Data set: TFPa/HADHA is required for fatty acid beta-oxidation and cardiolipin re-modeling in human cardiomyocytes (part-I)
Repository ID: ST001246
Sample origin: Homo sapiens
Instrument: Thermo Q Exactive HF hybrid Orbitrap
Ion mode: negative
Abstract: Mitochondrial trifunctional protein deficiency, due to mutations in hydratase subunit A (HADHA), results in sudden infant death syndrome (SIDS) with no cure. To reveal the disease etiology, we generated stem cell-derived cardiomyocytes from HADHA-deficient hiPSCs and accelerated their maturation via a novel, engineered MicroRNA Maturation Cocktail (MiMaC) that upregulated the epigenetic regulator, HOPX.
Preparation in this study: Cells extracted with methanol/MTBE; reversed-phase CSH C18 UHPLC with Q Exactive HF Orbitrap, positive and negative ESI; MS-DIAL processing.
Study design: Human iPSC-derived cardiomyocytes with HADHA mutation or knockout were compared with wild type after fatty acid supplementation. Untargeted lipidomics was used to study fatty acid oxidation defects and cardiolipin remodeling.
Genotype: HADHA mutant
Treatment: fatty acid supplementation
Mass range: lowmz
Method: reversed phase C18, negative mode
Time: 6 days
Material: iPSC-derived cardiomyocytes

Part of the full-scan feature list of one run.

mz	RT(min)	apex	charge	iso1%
212.0220	0.12	2.8e5	-	-
212.1002	0.12	1.2e5	-	-
212.0154	0.15	5.9e5	-	-
212.1342	0.18	4.7e5	-	-
140.9999	0.18	3.8e5	-	-
119.9458	0.20	5.0e5	-	-
140.9999	0.20	3.8e5	-	-
212.0933	0.20	1.8e5	-	-
212.0556	0.22	2.4e5	-	-
211.2254	0.30	1.4e5	-	-
212.9288	0.30	1.3e5	-	-
212.1283	0.31	5.1e5	-	-
332.9570	0.35	1.4e5	-	-
177.8440	0.36	2.5e5	-	-
179.8397	0.36	8.9e5	-	-
144.8686	0.36	8.2e5	-	-
158.8457	0.36	7.4e5	-	-
161.8413	0.36	6.9e5	-	-
255.8222	0.36	6.8e5	-	-
170.9960	0.36	6.7e5	-	-
154.8679	0.36	6.3e5	-	-
257.8193	0.36	6.2e5	-	-
259.0128	0.36	6.1e5	-	-
121.9429	0.36	5.2e5	-	-
152.8710	0.36	4.8e5	-	-
171.9461	0.36	4.3e5	-	-
369.2407	0.36	3.6e5	-	-
168.9804	0.36	2.9e5	-	-
174.8601	0.36	2.9e5	-	-
156.8649	0.36	2.9e5	-	-
243.0289	0.36	2.5e5	-	-
215.0674	0.36	1.4e5	-	-
208.3581	0.36	1.2e5	-	-
135.8936	0.37	1.0e6	-	-
218.1029	0.37	9.1e5	-	-
187.8602	0.37	8.1e5	-	-
273.1279	0.37	7.5e5	-	-
189.8570	0.37	5.8e5	-	-
183.8474	0.37	4.0e5	-	-
180.8588	0.37	3.8e5	-	-
115.0024	0.37	2.9e5	-	-
256.9971	0.37	2.7e5	-	-
177.8592	0.37	2.6e5	-	-
228.0181	0.37	2.2e5	-	-
411.0078	0.37	2.2e5	-	-
141.8670	0.37	2.1e5	-	-
213.8887	0.37	1.8e5	-	-
133.0131	0.37	1.7e5	-	-
125.8720	0.37	1.7e5	-	-
156.9625	0.37	1.6e5	-	-
169.8330	0.37	1.5e5	-	-
200.0227	0.37	1.5e5	-	-
126.9038	0.37	1.4e5	-	-
215.8860	0.37	1.3e5	-	-
137.0345	0.37	8.3e5	-	-
369.0680	0.37	5.2e5	-	-
141.0001	0.37	4.6e5	-	-
146.9073	0.37	3.8e5	-	-
133.9906	0.37	2.2e5	-	-
148.9055	0.37	1.7e5	-	-
172.9905	0.38	8.0e5	-	-
110.9745	0.38	7.2e5	-	-
276.0772	0.38	7.0e5	-	-
289.1015	0.38	6.2e5	-	-
132.8991	0.38	5.7e5	-	-
365.1175	0.38	5.5e5	-	-
390.1594	0.38	4.5e5	-	-
137.8907	0.38	4.3e5	-	-
435.0443	0.38	3.9e5	-	-
129.0545	0.38	3.0e5	-	-
143.0702	0.38	2.9e5	-	-
115.0388	0.38	2.3e5	-	-
211.0971	0.38	2.2e5	-	-
492.1095	0.38	1.5e5	-	-
211.2291	0.38	1.3e5	-	-
144.0193	0.38	1.2e5	-	-
426.9679	0.39	9.4e5	-	-
543.1651	0.39	6.2e5	1	23
217.0357	0.39	5.6e5	-	-
376.2164	0.39	4.9e5	-	-
457.1376	0.39	3.3e5	-	-
226.0578	0.39	2.4e5	-	-
521.1062	0.39	2.1e5	-	-
247.0591	0.39	2.1e5	-	-
159.1017	0.39	2.0e5	-	-
219.0450	0.39	1.9e5	-	-
292.0724	0.39	1.9e5	-	-
219.0336	0.39	1.8e5	-	-
115.0196	0.39	1.7e5	-	-
293.1794	0.40	1.0e6	-	-
265.1480	0.40	7.4e5	-	-
401.1297	0.40	6.6e5	-	-
407.1177	0.40	6.3e5	-	-
160.9345	0.40	5.1e5	-	-
186.1129	0.40	3.2e5	-	-
316.1164	0.40	2.7e5	-	-
111.0187	0.40	2.1e5	-	-
105.0446	0.40	1.9e5	-	-
115.0290	0.40	1.7e5	-	-
302.0660	0.40	1.6e5	-	-
